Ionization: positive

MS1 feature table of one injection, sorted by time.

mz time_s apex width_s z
100.017 827 1.5e1 12 -
545.349 827 3.0e1 5 -
591.057 827 1.5e1 3 -
165.987 828 1.5e1 9 -
338.259 828 2.6e1 7 -
691.342 828 2.2e1 8 -
443.234 829 3.7e1 6 -
335.242 829 3.0e1 8 -
101.076 829 2.3e1 4 -
154.968 829 1.4e1 4 -
182.960 829 2.8e1 3 1
141.957 829 2.2e1 8 -
223.988 829 1.9e1 5 -
142.990 830 2.2e1 7 -
747.366 830 1.9e1 4 -
144.982 830 1.8e1 3 -
280.251 830 2.7e1 4 -
517.350 830 2.4e1 6 -
337.262 831 7.6e1 13 -
182.964 831 3.3e1 5 -
145.956 831 2.2e1 3 -
111.524 832 4.2e1 9 -
483.223 832 1.5e1 4 -
245.872 833 1.9e1 5 -
241.879 833 1.8e1 9 -
112.519 833 3.0e1 8 -
341.255 833 1.8e1 4 -
243.878 835 4.2e1 40 -
115.968 835 2.6e1 12 -
284.892 835 2.0e1 5 -
457.206 836 4.5e1 7 -
141.986 836 4.2e1 7 -
338.253 837 2.0e1 5 -
145.953 838 2.2e1 4 -
143.963 839 6.3e1 14 -
139.990 840 8.1e1 21 -
617.374 840 8.0e1 3 -
633.364 840 7.1e1 4 -
615.355 840 5.4e1 4 -
352.304 840 2.6e1 5 -
665.360 840 2.1e1 4 -
101.077 840 2.5e1 13 -
223.980 840 2.0e1 5 -
491.142 841 3.1e1 6 -
100.016 841 1.9e1 14 -
111.523 841 5.5e1 62 -
140.995 843 4.6e1 19 -
182.965 843 3.0e1 6 -
145.957 843 2.9e1 6 -
184.983 843 7.5e1 26 -
264.231 843 2.2e1 5 -
115.968 843 2.0e1 4 -
284.901 843 1.7e1 4 -
245.220 844 2.1e1 4 -
263.225 844 7.1e1 6 -
110.019 844 1.7e1 4 -
263.229 845 7.2e1 6 -
143.964 845 4.9e1 7 -
141.986 845 3.9e1 4 -
355.268 845 3.6e1 4 -
223.983 845 2.1e1 6 -
245.215 845 2.8e1 5 -
186.974 846 2.9e1 4 -
101.074 846 2.2e1 6 -
245.870 846 2.0e1 5 -
353.310 847 5.0e1 4 -
397.356 847 1.9e1 5 -
115.968 848 2.9e1 14 -
631.350 848 1.7e1 3 -
109.108 848 2.6e1 5 -
101.078 848 2.3e1 4 -
338.137 849 6.5e1 4 -
320.244 849 1.9e1 3 -
333.135 849 7.5e1 5 -
610.327 849 4.7e1 3 -
457.201 849 3.7e1 10 -
262.217 849 2.8e1 3 -
123.119 849 2.7e1 4 -
243.202 850 4.1e1 5 -
618.365 850 2.2e1 4 -
223.988 850 2.0e1 6 -
571.422 851 1.7e1 7 -
540.169 852 2.6e1 4 -
101.509 852 1.5e1 3 -
534.356 852 1.5e1 5 -
667.339 853 4.5e1 5 -
741.349 853 4.5e1 3 -
749.358 853 4.4e1 3 -
1249.548 853 3.4e1 2 -
757.473 853 7.9e1 4 1
813.329 853 7.6e1 4 1
811.453 853 3.8e1 4 1
386.170 853 2.1e1 3 -
269.077 853 2.0e1 4 -
725.357 853 1.8e1 5 -
536.132 853 1.6e1 4 -
625.778 854 5.3e1 7 1
740.856 854 5.1e1 6 -
767.326 854 4.8e1 8 -
290.595 854 3.4e1 3 -
